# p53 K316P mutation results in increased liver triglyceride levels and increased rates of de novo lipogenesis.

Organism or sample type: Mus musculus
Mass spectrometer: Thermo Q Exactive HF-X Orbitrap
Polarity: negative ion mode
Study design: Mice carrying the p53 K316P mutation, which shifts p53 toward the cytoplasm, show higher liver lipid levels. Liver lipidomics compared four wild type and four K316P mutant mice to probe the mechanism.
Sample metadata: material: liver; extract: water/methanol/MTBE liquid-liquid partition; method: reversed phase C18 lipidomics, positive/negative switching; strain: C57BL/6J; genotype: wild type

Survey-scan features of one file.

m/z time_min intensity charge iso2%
221.8424 18.84 1.3e5 - -
331.0220 18.84 8.9e4 - -
581.0521 18.86 9.7e4 - -
452.0375 18.87 1.2e5 - -
306.9995 18.93 1.1e5 - -
863.5431 18.95 4.2e5 1 -
454.0367 18.95 1.0e5 - -
1265.9821 18.97 1.3e5 - -
305.0228 18.97 1.1e5 - -
304.9144 18.97 1.1e5 - -
463.0012 18.97 8.1e4 - -
1216.8307 18.99 1.4e5 - -
630.0434 18.99 8.5e4 - -
242.9866 18.99 8.0e4 - -
862.5393 19.01 1.5e5 - -
1201.8385 19.01 1.5e5 - -
861.6219 19.01 1.2e5 - -
862.5258 19.05 1.1e5 - -
266.9866 19.05 1.1e5 - -
331.0218 19.05 9.5e4 - -
498.0426 19.05 8.5e4 - -
579.0525 19.07 1.2e5 - -
258.0204 19.07 9.4e4 - -
862.6081 19.08 4.8e5 - -
302.2050 19.08 1.6e5 - -
228.9465 19.14 8.1e4 - -
306.9998 19.14 8.1e4 - -
452.0371 19.18 1.5e5 - -
910.0397 19.18 9.6e4 - -
221.8420 19.18 6.4e4 - -
218.7198 19.20 2.8e5 - -
1265.9803 19.20 8.7e4 - -
826.5614 19.22 1.5e5 - -
206.9724 19.22 1.4e5 - -
861.6068 19.22 1.2e5 - -
286.9931 19.22 1.0e5 - -
766.5408 19.22 1.0e5 - -
863.6100 19.24 1.9e5 - -
1075.0754 19.32 1.6e5 - -
581.0531 19.32 1.1e5 - -
1217.8301 19.32 9.7e4 - -
405.0157 19.32 5.8e4 - -
440.9993 19.34 9.8e4 - -
454.0363 19.34 8.0e4 - -
630.0421 19.36 1.0e5 - -
498.0423 19.36 8.5e4 - -
356.9978 19.38 7.7e4 - -
742.5389 19.40 9.6e4 - -
258.0204 19.40 7.9e4 - -
461.0040 19.40 7.0e4 - -
218.7227 19.42 2.6e5 - -
1051.0762 19.42 1.1e5 - -
1265.9804 19.44 1.0e5 - -
559.0377 19.44 8.2e4 - -
863.5527 19.45 3.2e5 1 -
332.9983 19.45 9.5e4 - -
267.1440 19.45 6.5e4 - -
1228.8308 19.51 1.1e5 - -
350.9891 19.51 9.7e4 - -
297.2438 19.53 9.3e4 - -
579.0519 19.53 8.1e4 - -
358.9948 19.53 7.7e4 - -
863.5041 19.55 3.2e5 - -
630.0429 19.55 6.5e4 - -
379.0003 19.55 5.7e4 - -
302.2046 19.62 1.4e5 - -
302.2210 19.62 1.3e5 - -
312.1722 19.62 7.7e4 - -
525.0173 19.62 7.2e4 - -
864.5137 19.64 1.2e5 - -
284.0202 19.64 7.8e4 - -
464.9985 19.64 7.7e4 - -
250.9947 19.66 6.5e4 - -
423.0071 19.66 6.0e4 - -
862.6083 19.68 4.9e5 1 -
258.0203 19.68 1.0e5 - -
286.9932 19.68 9.5e4 - -
497.0961 19.68 8.0e4 - -
218.7169 19.69 2.2e5 - -
1075.0741 19.69 1.1e5 - -
304.9143 19.69 9.5e4 - -
910.0408 19.71 8.3e4 - -
630.0426 19.73 8.6e4 - -
258.0254 19.75 1.1e5 - -
648.0474 19.75 1.0e5 - -
306.9997 19.75 9.5e4 - -
257.0289 19.75 8.7e4 - -
218.7216 19.79 2.0e5 - -
304.9836 19.79 1.0e5 - -
373.0106 19.81 7.0e4 - -
415.0013 19.82 7.7e4 - -
322.9936 19.86 7.8e4 - -
413.0042 19.89 7.3e4 - -
